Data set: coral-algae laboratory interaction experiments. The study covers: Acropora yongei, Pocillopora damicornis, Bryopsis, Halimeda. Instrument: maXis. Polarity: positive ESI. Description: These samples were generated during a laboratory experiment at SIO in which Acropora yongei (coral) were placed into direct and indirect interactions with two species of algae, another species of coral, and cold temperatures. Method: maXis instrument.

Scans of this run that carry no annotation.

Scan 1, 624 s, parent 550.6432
152.1384 0.435
226.2820 0.509
226.9584 0.491
230.9324 0.445
254.2915 0.454
268.3005 0.463
269.2931 0.509
270.3087 0.500
282.3196 1.000
313.1881 0.454
338.3416 0.500
439.2558 0.445
548.3747 0.528
548.9069 0.750

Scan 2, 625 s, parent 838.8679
226.9437 0.767
227.1709 0.244
264.1334 0.275
342.1775 0.244
362.9314 0.446
430.9161 1.000
481.5247 0.238
498.9089 0.285
566.8890 0.254
577.2728 0.378
617.7752 0.233
684.7327 0.233
703.4847 0.254
750.4215 0.264

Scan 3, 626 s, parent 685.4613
106.0607 0.762
185.0744 0.873
226.9590 0.842
267.2738 0.794
270.9724 0.825
299.9218 0.762
346.8642 0.794
359.2138 0.890
422.2800 0.778
437.8954 0.842
459.8766 0.794
502.8811 0.810
529.4710 0.857
664.5672 1.000

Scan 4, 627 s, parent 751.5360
206.1104 0.183
221.1187 0.540
226.9469 0.227
245.1148 1.000
245.1537 0.230
330.8788 0.210
349.1943 0.537
403.2838 0.733
404.2857 0.220
553.3909 0.423
709.3489 0.217
709.3907 0.257
710.3914 0.323
711.3918 0.210

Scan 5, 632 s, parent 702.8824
121.0943 0.166
158.9791 0.176
204.1275 0.179
226.9534 1.000
227.9949 0.166
259.1381 0.200
261.1487 0.169
277.1293 0.159
294.9384 0.169
343.2252 0.190
362.9311 0.328
385.2539 0.221
424.0410 0.176
650.3060 0.162

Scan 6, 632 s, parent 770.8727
197.9876 0.155
226.9531 1.000
229.1160 0.139
294.9297 0.224
325.1914 0.139
362.9260 0.300
389.2329 0.164
430.9143 0.291
582.3307 0.182
605.3091 0.167
609.8177 0.151
651.3762 0.146
660.7208 0.176
768.5567 0.161

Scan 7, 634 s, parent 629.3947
158.9672 0.603
172.9767 0.667
235.2811 0.641
305.1736 0.705
386.2302 0.718
386.2654 1.000
422.8014 0.551
444.2431 0.667
570.4835 0.615
571.4716 0.551
582.4363 0.603
612.5063 0.936
626.4006 0.564
626.9088 0.641

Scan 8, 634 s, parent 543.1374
137.0545 0.194
197.9848 0.141
226.9633 0.155
320.3978 0.162
353.7955 0.155
391.2989 0.130
393.0707 0.162
405.3291 0.137
460.8602 0.127
460.9285 0.137
477.3653 0.180
540.5563 0.144
541.1191 1.000
541.1793 0.169

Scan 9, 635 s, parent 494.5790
137.0621 0.192
158.9669 0.290
175.0343 0.186
200.2385 0.153
226.9943 0.182
229.2344 0.147
254.2815 0.147
256.2618 0.202
333.8946 0.150
352.1237 0.169
381.3282 0.218
492.3658 0.192
492.4673 0.182
492.5498 1.000

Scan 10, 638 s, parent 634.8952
123.1204 0.057
158.9634 0.114
159.9636 0.054
180.0135 0.056
226.9532 1.000
227.9534 0.061
277.9384 0.068
294.9429 0.104
361.9355 0.052
362.9226 0.176
363.8785 0.054
490.8355 0.050
598.8908 0.055
615.0696 0.062

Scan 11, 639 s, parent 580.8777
226.9504 0.582
240.9298 0.430
242.9182 0.424
254.2893 0.418
255.2903 0.430
282.3222 0.370
299.1817 0.370
308.9081 0.418
312.8787 1.000
331.9026 0.352
379.7531 0.303
480.8221 0.309
492.5488 0.430
493.5474 0.376

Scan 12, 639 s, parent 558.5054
123.0454 0.406
158.9655 0.323
216.9263 0.303
222.9443 0.297
226.9513 0.355
255.2776 0.303
276.2076 0.355
308.9057 1.000
322.8626 0.278
338.8496 0.316
357.1327 0.284
513.3408 0.278
546.7467 0.368
556.4639 0.465

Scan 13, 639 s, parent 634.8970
126.1320 0.061
158.9651 0.164
218.8248 0.068
226.9515 1.000
227.9563 0.119
323.0621 0.054
362.9222 0.145
441.4070 0.055
491.2574 0.057
496.8256 0.076
502.4785 0.055
570.3939 0.057
632.2824 0.054
632.5106 0.066

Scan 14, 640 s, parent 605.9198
135.0070 0.730
139.1458 0.857
141.0850 0.667
166.0604 1.000
183.0643 0.810
226.9500 0.667
265.9613 0.730
265.9866 0.857
284.2914 0.794
305.1565 0.730
333.9407 0.730
469.3849 0.667
482.3307 0.825
541.6669 0.715

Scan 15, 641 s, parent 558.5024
122.1053 0.371
158.9672 0.757
216.9243 0.450
218.9167 0.343
226.9455 0.386
240.9266 0.757
291.1679 0.364
308.8973 1.000
311.0720 0.329
334.1953 0.343
403.7383 0.371
437.5020 0.486
471.3946 0.321
516.5342 0.314

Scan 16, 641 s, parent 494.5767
128.1498 0.196
142.0929 0.182
158.9627 0.325
200.2295 0.210
256.2666 0.322
284.2918 0.175
357.1526 0.269
358.1496 0.161
360.8616 0.182
364.3788 0.175
424.1605 0.168
434.2145 0.182
475.1099 0.168
492.5481 1.000

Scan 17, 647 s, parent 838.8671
113.0649 0.234
158.9870 0.178
179.9335 0.171
226.9546 0.647
267.1891 0.178
362.9265 0.669
363.9384 0.171
364.9148 0.160
404.9143 0.167
411.8450 0.212
430.9168 1.000
498.9086 0.375
566.9058 0.186
614.7198 0.186

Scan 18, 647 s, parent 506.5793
141.1349 0.835
158.9744 0.671
226.9563 0.698
256.3002 0.644
298.2986 0.698
389.1794 0.644
398.8719 0.644
400.9514 0.644
437.2340 0.671
440.8234 0.781
441.2786 0.644
461.3613 0.657
485.3670 0.685
504.3457 1.000

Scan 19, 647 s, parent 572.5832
135.0490 0.459
226.9521 1.000
243.9423 0.439
259.0334 0.541
338.3485 0.479
415.8816 0.459
435.2517 0.510
439.2386 0.490
455.3256 0.561
459.8380 0.521
539.8651 0.561
540.3549 0.521
570.0439 0.479
572.5848 0.500

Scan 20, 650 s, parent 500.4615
90.9749 0.161
132.1400 0.126
158.9635 1.000
159.9706 0.204
189.8329 0.113
201.0499 0.113
226.9545 0.592
321.3399 0.121
322.8660 0.118
341.8803 0.118
345.8436 0.126
497.2800 0.123
497.5646 0.209
500.4599 0.190

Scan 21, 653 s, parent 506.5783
124.0485 0.677
158.9591 0.691
205.0522 0.691
226.9607 0.633
228.2249 0.662
256.3138 0.721
284.2916 0.809
297.1318 0.882
369.1306 0.662
371.1555 0.691
390.3013 0.721
503.2964 1.000
503.3331 0.677
504.3507 0.647

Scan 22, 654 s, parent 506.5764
129.9843 0.208
158.9671 0.203
193.0844 0.233
243.3031 0.195
333.9056 0.212
372.1710 0.356
384.6942 0.208
398.8777 0.203
437.3080 0.212
445.2474 0.216
503.3098 0.212
503.4647 0.195
504.3440 0.233
506.5689 1.000

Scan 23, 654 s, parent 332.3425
91.0488 0.258
119.1034 0.283
129.9900 0.358
137.0924 0.367
139.1346 0.375
185.0448 0.342
240.2699 1.000
241.2791 0.433
252.7604 0.300
277.1440 0.250
280.8568 0.242
290.1790 0.275
313.3073 0.325
332.3445 0.350

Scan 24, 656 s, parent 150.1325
106.0658 0.301
107.9466 0.126
119.0577 0.294
119.0728 0.385
120.0786 0.231
132.0851 0.329
133.0825 0.951
134.0808 0.350
134.0961 1.000
135.1065 0.552
136.1254 0.287
150.1332 0.259

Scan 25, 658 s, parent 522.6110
123.1156 0.765
256.2689 1.000
269.2951 0.781
270.3215 0.672
271.3349 0.641
384.1505 0.703
385.1857 0.625
390.2614 0.656
390.8469 0.641
504.5437 0.953
507.3074 0.656
520.3044 0.750
520.3951 0.625
520.5691 0.813

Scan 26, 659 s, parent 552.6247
123.1024 0.227
156.1414 0.216
158.9614 0.357
163.0635 0.220
226.2546 0.380
254.2794 0.479
282.3191 0.776
283.3213 0.251
297.3404 0.212
313.1882 0.365
322.8653 0.353
343.2878 0.227
464.5142 0.251
550.6255 1.000

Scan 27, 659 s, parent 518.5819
90.9706 0.524
137.0010 0.671
158.9663 0.732
226.9539 0.585
232.0567 0.512
268.2912 0.585
270.3184 1.000
294.9591 0.683
349.2033 0.659
385.1644 0.622
455.7910 0.622
485.3085 0.634
500.3546 0.524
516.4971 0.573

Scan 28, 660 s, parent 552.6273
179.0806 0.303
241.9208 0.309
254.2820 0.630
255.2904 0.345
282.3182 0.388
283.3133 0.352
284.3180 0.309
362.8429 0.358
395.4079 0.333
464.5273 0.345
520.6010 0.473
550.2515 0.345
550.6324 1.000
552.6287 0.491

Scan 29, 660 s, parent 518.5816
104.9718 0.910
137.1384 0.910
148.1231 0.758
158.9614 0.849
229.9475 0.712
297.9854 0.682
301.1374 0.712
320.3375 0.758
322.8678 1.000
470.9409 0.697
484.5030 0.728
485.2692 0.910
515.3234 0.697
516.3529 0.803

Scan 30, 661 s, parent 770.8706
226.9516 1.000
262.2617 0.215
294.9397 0.178
360.9518 0.196
362.9276 0.655
363.9336 0.415
373.4399 0.175
413.2571 0.175
430.9086 0.404
431.9120 0.280
499.9632 0.160
596.7988 0.204
610.4220 0.185
727.5518 0.167

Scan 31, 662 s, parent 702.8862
136.0582 0.096
151.1514 0.100
181.0874 0.108
226.9520 1.000
227.9472 0.104
294.9463 0.180
298.7692 0.113
343.1341 0.102
362.9368 0.365
364.9329 0.098
430.9066 0.229
494.5719 0.187
500.3827 0.100
699.9203 0.113

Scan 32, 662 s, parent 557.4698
54.9044 0.386
109.1024 0.491
158.9678 0.430
216.9244 1.000
226.9484 0.790
240.9219 0.553
255.2840 0.465
330.8882 0.491
433.3539 0.439
516.5062 0.465
553.1297 0.456
554.3774 0.518
554.8799 0.667
555.8638 0.404

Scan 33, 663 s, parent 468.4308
84.9632 0.456
116.0527 0.737
128.1387 0.447
129.9894 0.438
154.1063 0.404
158.9667 0.404
172.1242 0.790
195.9931 0.456
265.0873 0.404
265.9556 0.491
312.3214 0.395
318.1607 0.395
423.3140 0.447
466.5418 1.000

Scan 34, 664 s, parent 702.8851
154.0395 0.085
158.9659 0.086
174.9464 0.078
226.9533 1.000
226.9823 0.080
227.9557 0.132
228.9552 0.138
228.9731 0.094
294.9372 0.138
362.9286 0.387
363.9258 0.075
372.1813 0.078
403.3149 0.077
631.6431 0.078

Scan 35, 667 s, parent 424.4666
129.1127 0.342
199.1871 0.351
200.1704 0.423
200.1978 1.000
221.1280 0.478
222.9018 0.685
224.9255 0.351
228.2365 0.703
241.9180 0.342
256.2725 0.486
278.1833 0.369
284.2815 0.496
352.3540 0.415
357.1548 0.360

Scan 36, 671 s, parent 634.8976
107.0535 0.065
158.9630 0.204
223.0918 0.055
226.8941 0.057
226.9523 1.000
227.9533 0.082
228.9589 0.083
333.2934 0.053
362.9235 0.136
362.9937 0.061
404.4284 0.056
463.2357 0.049
494.5709 0.077
633.1235 0.070

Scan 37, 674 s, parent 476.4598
95.0870 1.000
128.0572 0.309
131.0898 0.262
135.0004 0.269
172.1095 0.262
174.1159 0.329
195.1276 0.275
208.1838 0.269
262.1455 0.275
280.2957 0.349
343.1696 0.315
404.4327 0.342
473.4937 0.315
474.8098 0.342

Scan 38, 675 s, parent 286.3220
113.0413 0.062
120.0638 0.203
248.0604 0.271
256.1224 0.209
272.1278 0.260
284.3286 1.000

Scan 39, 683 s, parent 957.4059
158.9655 0.125
226.9531 1.000
227.9549 0.168
290.3038 0.089
291.1521 0.093
293.1312 0.091
293.2516 0.089
294.1728 0.104
294.9396 0.355
295.1495 0.106
295.1721 0.093
685.4322 0.249
686.4411 0.168
720.3693 0.083

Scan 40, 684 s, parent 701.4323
119.8555 0.175
226.9534 1.000
276.9457 0.140
294.9412 0.349
294.9846 0.149
361.3732 0.136
362.9317 0.263
430.9257 0.419
437.1754 0.156
459.3149 0.165
521.2138 0.298
522.7774 0.175
663.3237 0.152
699.7050 0.140

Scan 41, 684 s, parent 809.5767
139.9638 0.148
145.0931 0.186
146.1180 0.607
147.0909 0.145
147.1243 0.176
148.1100 0.176
150.1282 1.000
151.1247 0.192
253.1639 0.157
265.9799 0.192
301.2046 0.173
311.9436 0.145
588.2892 0.179
598.3624 0.154

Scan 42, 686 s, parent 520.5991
104.9662 0.706
158.9673 0.471
269.3031 0.431
280.2609 0.451
319.0700 0.500
357.1449 0.402
390.3578 0.421
437.2384 0.431
486.9111 0.421
517.3360 0.431
517.3690 0.559
518.3401 0.500
518.5624 1.000
518.6285 0.667

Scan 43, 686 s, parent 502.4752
122.1011 0.613
158.9697 0.731
226.9536 0.774
270.3378 0.506
299.9251 0.462
322.8680 1.000
340.8620 0.494
435.1066 0.484
443.1852 0.473
444.3747 0.581
467.2907 0.688
470.4419 0.947
471.4350 0.635
500.7436 0.462

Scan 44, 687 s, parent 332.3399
92.0589 0.415
129.9882 0.415
130.9926 0.347
162.0323 0.432
173.0924 0.373
174.1350 0.347
218.1964 0.449
219.0725 0.407
233.1187 0.297
240.2635 1.000
240.2688 0.415
252.7589 0.373
308.7766 0.288
311.9359 0.331

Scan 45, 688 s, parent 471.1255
116.0523 0.192
117.0526 0.244
129.9845 0.500
141.1416 0.291
146.9904 0.238
157.0097 0.302
172.1157 1.000
198.2144 0.302
270.9781 0.349
313.3481 0.192
381.4510 0.256
395.1905 0.291
468.5451 0.186
469.3788 0.384

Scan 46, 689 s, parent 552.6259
158.9615 0.325
226.2481 0.312
226.9501 0.403
227.2654 0.364
254.2839 1.000
255.2733 0.305
256.2632 0.448
263.2098 0.305
282.3130 0.643
283.3245 0.545
296.3296 0.325
313.1777 0.468
521.5809 0.357
550.6254 0.747

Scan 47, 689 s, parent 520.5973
120.8607 0.381
242.2895 0.432
268.2886 0.483
280.2667 0.441
315.1252 0.364
322.8702 0.441
349.1708 0.407
385.1796 0.415
385.2395 0.407
387.1814 0.483
517.3725 0.390
518.3458 0.687
518.5524 1.000
518.8329 0.483

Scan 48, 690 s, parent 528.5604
140.1446 0.400
184.8795 0.416
245.0517 0.328
248.2021 0.376
278.1870 0.368
323.0341 0.328
497.3229 0.360
500.3801 0.336
525.2856 0.512
525.6117 0.368
526.2579 0.360
526.3185 0.360
526.5785 0.344
528.5609 1.000

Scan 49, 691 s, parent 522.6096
221.1164 0.121
242.2678 0.144
270.2722 0.123
270.3109 0.113
295.1340 0.131
317.1861 0.116
324.3217 0.108
366.1385 0.146
383.8982 0.111
422.1896 0.113
480.1944 0.134
519.6014 0.111
520.0155 0.121
520.5818 1.000

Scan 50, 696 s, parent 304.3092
91.0545 0.436
123.9619 0.147
128.9565 0.192
157.0943 0.205
188.9753 0.269
212.2364 1.000
213.2400 0.570
214.7526 0.109
214.9187 0.205
215.8641 0.224
263.1187 0.308
273.1028 0.090

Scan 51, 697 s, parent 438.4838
149.1316 0.578
157.1042 0.641
187.1295 0.782
200.2178 0.641
223.0920 0.563
238.8842 0.547
251.7628 0.688
252.8713 0.813
269.1351 0.547
270.2811 0.547
284.2923 0.719
303.8793 0.547
371.1571 1.000
377.2568 0.516

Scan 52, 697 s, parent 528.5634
129.9904 0.733
158.9663 0.867
172.1200 0.683
177.1143 0.933
187.9763 1.000
210.0816 0.800
211.1376 0.650
212.1586 0.750
223.9451 0.633
255.0575 0.683
325.1878 0.667
401.1688 0.717
472.4043 0.700
473.8097 0.867

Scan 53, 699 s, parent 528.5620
123.0363 0.918
174.9359 0.804
218.9513 0.721
226.9568 0.770
252.7452 0.721
257.9268 0.754
289.1492 0.639
339.2882 0.738
347.9229 0.836
376.9794 0.656
470.4235 1.000
487.8305 0.869
524.0029 0.804
526.3676 0.689

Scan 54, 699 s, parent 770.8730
158.9680 0.236
184.0699 0.185
226.9527 0.895
294.9417 0.380
294.9880 0.284
360.1948 0.141
362.9275 1.000
430.9142 0.441
432.8932 0.144
445.9402 0.147
543.7769 0.153
613.5928 0.160
648.6580 0.150
706.4949 0.160

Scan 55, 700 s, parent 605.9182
158.9610 0.381
197.9831 0.505
209.0639 0.438
226.9526 0.952
263.9530 0.438
265.9594 1.000
265.9806 0.781
401.9329 0.390
445.1219 0.400
473.3886 0.419
601.4446 0.514
602.4648 0.457
603.4503 0.533
603.4944 0.438

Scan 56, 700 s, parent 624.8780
94.0730 0.251
148.0077 0.275
158.9630 0.293
216.9250 0.473
218.9155 0.335
226.9518 1.000
265.2207 0.347
284.0179 0.263
331.2229 0.275
466.8577 0.275
506.5581 0.270
520.6111 0.335
540.8645 0.263
591.4325 0.281

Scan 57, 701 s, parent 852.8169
150.1002 0.474
270.9894 0.516
310.9086 0.516
362.9384 1.000
430.9196 0.948
446.8705 0.485
447.8992 0.701
447.9323 0.516
573.5000 0.505
584.8223 0.464
628.8208 0.567
671.5060 0.495
760.7962 0.701
765.9819 0.495

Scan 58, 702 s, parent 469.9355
116.0583 1.000
128.1413 0.384
129.9861 0.505
151.9669 0.455
158.9638 0.758
172.1147 0.737
173.1179 0.404
197.9860 0.374
198.1902 0.444
226.9536 0.444
265.9660 0.505
265.9952 0.505
311.3153 0.475
455.2122 0.414

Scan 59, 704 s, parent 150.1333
105.0435 0.223
106.0676 0.634
107.0665 0.554
118.0663 0.339
120.0787 0.527
121.0817 0.366
123.0610 0.393
132.0575 0.357
132.0770 0.286
133.0762 0.527
134.1028 0.393
134.9706 0.330
135.1030 1.000

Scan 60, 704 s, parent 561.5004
158.9671 0.614
195.1008 0.640
282.3112 0.800
325.3651 0.667
326.3018 0.814
331.9103 0.760
354.8749 0.653
431.3607 1.000
432.3493 0.586
459.3910 0.640
461.2849 0.667
510.5524 0.614
544.5043 0.627
558.9203 0.733

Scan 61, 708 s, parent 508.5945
123.0432 0.913
158.9644 0.965
168.9945 0.913
172.9277 0.707
193.1339 1.000
242.2892 0.758
369.9646 0.793
450.2617 0.758
458.4408 0.931
463.2167 0.776
466.8611 0.724
505.3342 0.879
506.3278 0.741
506.5625 1.000

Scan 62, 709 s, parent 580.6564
123.1205 0.319
150.1315 0.319
163.0843 0.368
175.9448 0.362
226.9561 0.638
254.2917 0.736
255.2912 0.368
282.3129 1.000
283.3135 0.558
322.3593 0.337
440.7317 0.344
492.5517 0.644
506.5526 0.368
578.4006 0.393

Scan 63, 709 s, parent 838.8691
226.9527 0.775
237.1395 0.178
294.9450 0.383
362.9279 0.822
364.9272 0.257
430.9153 1.000
431.9135 0.198
432.9241 0.274
448.3814 0.155
498.9117 0.716
566.8771 0.264
568.9094 0.188
633.2735 0.201
769.6537 0.162

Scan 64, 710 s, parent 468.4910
116.0718 0.398
129.9845 0.381
158.9671 0.398
172.1150 0.636
197.0827 0.381
197.9681 0.424
212.2316 0.432
254.0685 0.483
295.0997 0.517
355.2488 0.424
368.3558 0.559
413.2943 0.390
450.2231 0.458
466.5260 1.000

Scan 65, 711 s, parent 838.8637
221.1537 0.140
226.9481 0.587
294.9417 0.390
362.9188 1.000
366.9253 0.146
380.7357 0.165
393.1801 0.162
430.9172 0.793
498.8924 0.349
499.9264 0.181
519.9222 0.171
556.4421 0.143
566.8600 0.241
566.9056 0.209

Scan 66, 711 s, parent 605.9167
129.9882 0.415
153.1641 0.472
226.9526 1.000
265.9648 0.858
268.9748 0.688
277.2280 0.509
284.3078 0.462
361.3173 0.443
370.8768 0.453
414.2954 0.434
420.8404 0.490
448.8510 0.453
549.9282 0.462
603.5222 0.660

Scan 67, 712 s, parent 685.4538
137.0659 0.655
193.0748 0.774
199.1387 0.548
226.9563 0.679
237.1416 0.584
471.3584 0.500
527.4825 1.000
528.4715 0.917
617.2677 0.548
636.9636 0.619
682.7324 0.572
683.5928 0.631
683.6079 0.762
683.7510 0.619

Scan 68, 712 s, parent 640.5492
122.0960 0.105
129.9970 0.127
158.9585 0.107
226.9639 0.123
278.2480 0.125
278.2819 0.109
300.9056 0.114
331.1731 0.123
371.1643 0.125
385.2737 1.000
386.2768 0.431
472.1660 0.112
514.3793 0.107
582.5981 0.150

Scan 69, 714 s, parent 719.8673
216.9786 0.284
226.9555 1.000
243.9506 0.472
330.8918 0.517
359.1861 0.324
376.8853 0.267
406.9640 0.295
489.8434 0.290
508.0644 0.273
509.1719 0.278
517.3019 0.284
663.5502 0.267
717.4832 0.352
717.5312 0.301

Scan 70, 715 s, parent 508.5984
107.1239 0.477
186.0871 0.442
211.0053 0.512
242.2871 0.663
244.9022 0.582
270.2689 0.523
309.3250 0.454
335.7603 0.628
353.1011 0.430
371.1682 0.628
419.3103 0.442
455.2276 0.465
500.9695 0.442
506.5648 1.000

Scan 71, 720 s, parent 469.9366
123.9529 0.393
129.9887 0.372
158.9628 0.324
172.1143 0.745
181.0875 0.331
197.9756 0.386
221.9737 0.365
265.9633 1.000
266.9679 0.324
268.0372 0.400
426.2994 0.331
444.4228 0.352
463.7366 0.338
468.3076 0.393

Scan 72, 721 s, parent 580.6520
158.9626 0.592
170.1957 0.340
222.9057 0.354
226.9494 0.633
254.2819 1.000
256.2728 0.354
282.3108 0.333
284.3035 0.354
308.9089 0.388
324.1893 0.320
327.3400 0.442
370.8788 0.374
437.3279 0.333
580.6437 0.354

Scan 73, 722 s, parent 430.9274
90.9731 0.151
158.9651 1.000
158.9992 0.117
226.9527 0.304
227.9532 0.137
294.1268 0.177
295.0926 0.124
295.1165 0.161
311.3280 0.137
312.2794 0.134
312.3040 0.151
369.1763 0.130
428.9812 0.130
429.3287 0.127

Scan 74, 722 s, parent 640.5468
226.9521 0.187
228.9629 0.187
345.2082 0.259
347.2151 0.172
363.3320 0.206
369.2069 0.169
371.1578 0.303
385.2710 1.000
385.3334 0.214
386.2706 0.352
415.9984 0.172
471.1399 0.165
520.5751 0.172
637.5488 0.225

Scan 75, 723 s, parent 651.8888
181.0925 0.327
226.9507 1.000
227.9592 0.346
242.9287 0.295
243.9470 0.250
338.8856 0.487
362.9228 0.353
383.1424 0.282
389.2688 0.263
420.8524 0.263
449.3541 0.269
459.2617 0.256
610.3097 0.263
649.4384 0.801

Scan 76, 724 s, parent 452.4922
140.9509 0.426
158.9621 0.479
186.1092 0.394
186.2340 0.543
190.9767 0.426
200.1992 0.404
228.2362 0.468
249.0929 0.383
256.2602 1.000
268.3021 0.394
275.1121 0.457
309.1368 0.404
325.3113 0.426
331.2117 0.372

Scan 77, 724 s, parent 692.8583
158.9796 0.337
226.9503 1.000
265.9547 0.300
311.3044 0.337
352.8918 0.306
366.2001 0.281
385.2730 0.763
434.9329 0.281
494.1057 0.337
539.6127 0.356
539.8242 0.356
570.3485 0.294
689.4496 0.294
690.8266 0.281

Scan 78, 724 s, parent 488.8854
145.1001 0.296
188.8068 0.317
195.0676 0.282
216.9339 0.458
226.9428 0.303
226.9474 0.282
259.9497 0.310
279.0802 0.345
366.9157 0.324
398.8823 0.331
486.3273 0.310
486.4125 0.373
487.3469 1.000
487.3771 0.479

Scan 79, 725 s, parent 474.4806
116.0571 0.381
135.0020 0.413
158.9546 0.302
172.1172 0.580
177.0597 0.341
293.0106 0.405
307.1516 0.278
312.8851 0.294
339.1577 0.333
352.1649 0.278
352.8630 0.286
407.1986 0.381
415.2743 0.310
474.4803 1.000

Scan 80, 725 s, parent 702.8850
148.8797 0.087
158.9593 0.119
226.9525 1.000
227.9554 0.082
228.9637 0.079
294.9449 0.203
295.9383 0.067
307.1755 0.074
362.9334 0.229
446.3977 0.072
531.4360 0.082
616.4324 0.087
637.5803 0.072
699.5062 0.077

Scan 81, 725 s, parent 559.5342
158.9596 0.397
216.9240 0.560
218.9187 0.638
226.9592 0.629
227.0933 0.397
263.1717 0.448
312.8847 0.836
347.3498 0.457
381.8839 0.448
416.3487 0.397
445.3596 1.000
467.3472 0.440
557.5020 0.612
557.6287 0.440

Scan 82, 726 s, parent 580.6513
153.0668 0.258
201.1089 0.244
226.9516 0.249
240.9303 0.335
254.2830 1.000
256.2757 0.378
282.3139 0.622
283.3282 0.426
380.8864 0.258
492.5450 0.325
506.5309 0.330
510.5767 0.287
544.3747 0.254
577.3594 0.268

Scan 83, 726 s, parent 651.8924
135.0006 0.342
158.9604 0.839
226.9515 1.000
242.9229 0.584
244.9308 0.349
265.9690 0.396
294.9400 0.389
312.8946 0.497
330.8935 0.356
379.1148 0.315
471.8452 0.342
553.4533 0.302
620.3730 0.356
649.4629 0.503

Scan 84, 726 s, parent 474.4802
66.9992 0.580
116.0716 0.580
122.1601 0.555
135.0073 0.592
158.9539 1.000
172.1144 0.778
173.1203 0.950
174.1371 0.580
245.0823 0.580
291.1574 0.642
374.1396 0.555
415.2887 0.543
419.2485 0.741
472.5022 0.555

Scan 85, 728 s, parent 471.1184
116.0542 0.318
129.9884 0.424
158.9613 0.202
172.1111 1.000
173.1232 0.444
197.9884 0.202
240.9290 0.283
265.9644 0.192
281.0787 0.202
288.8853 0.273
401.2486 0.202
413.7300 0.252
416.2736 0.197
434.2470 0.197

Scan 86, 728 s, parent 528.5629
122.9722 0.536
124.1214 0.639
132.0752 0.453
140.1395 0.856
158.9673 1.000
226.9424 0.392
255.0449 0.402
266.9673 0.567
289.1354 0.505
433.1332 0.546
452.8329 0.423
461.3000 0.443
486.4040 0.464
526.2850 0.453

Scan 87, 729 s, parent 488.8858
151.0361 0.522
156.1364 0.489
198.9624 0.467
216.9261 1.000
226.9475 0.767
251.1040 0.456
265.9579 0.456
298.9504 0.611
394.2265 0.467
456.7422 0.500
466.8851 0.500
486.4610 0.522
487.3398 0.789
487.3790 0.667

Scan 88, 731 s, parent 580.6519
107.9657 0.398
158.9779 0.361
226.9474 0.376
242.9193 0.556
254.2859 1.000
255.2891 0.586
282.3178 0.737
283.3180 0.556
308.9156 0.436
440.8378 0.459
492.5456 0.474
493.5660 0.556
494.5699 0.376
578.8716 0.421

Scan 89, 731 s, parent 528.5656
226.9516 1.000
242.8883 0.595
255.9399 0.607
256.0894 0.678
285.1151 0.512
329.2436 0.595
339.1916 0.714
342.2633 0.726
376.9085 0.512
379.1274 0.548
387.9112 0.702
396.2691 0.512
422.4777 0.536
525.3043 0.524

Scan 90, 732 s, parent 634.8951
158.9653 0.151
158.9973 0.074
161.0067 0.059
181.2029 0.065
191.0620 0.059
226.9530 1.000
228.9758 0.062
278.1180 0.061
294.9416 0.079
362.9266 0.115
407.2509 0.059
447.3729 0.063
582.6985 0.067
609.8112 0.058

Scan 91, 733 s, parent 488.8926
90.9729 0.240
158.9672 0.224
193.0928 0.317
226.9553 1.000
278.1943 0.262
281.1368 0.317
284.2825 0.229
308.9057 0.355
330.9116 0.213
333.2122 0.224
375.3075 0.268
376.8907 0.219
446.4146 0.273
486.1216 0.273
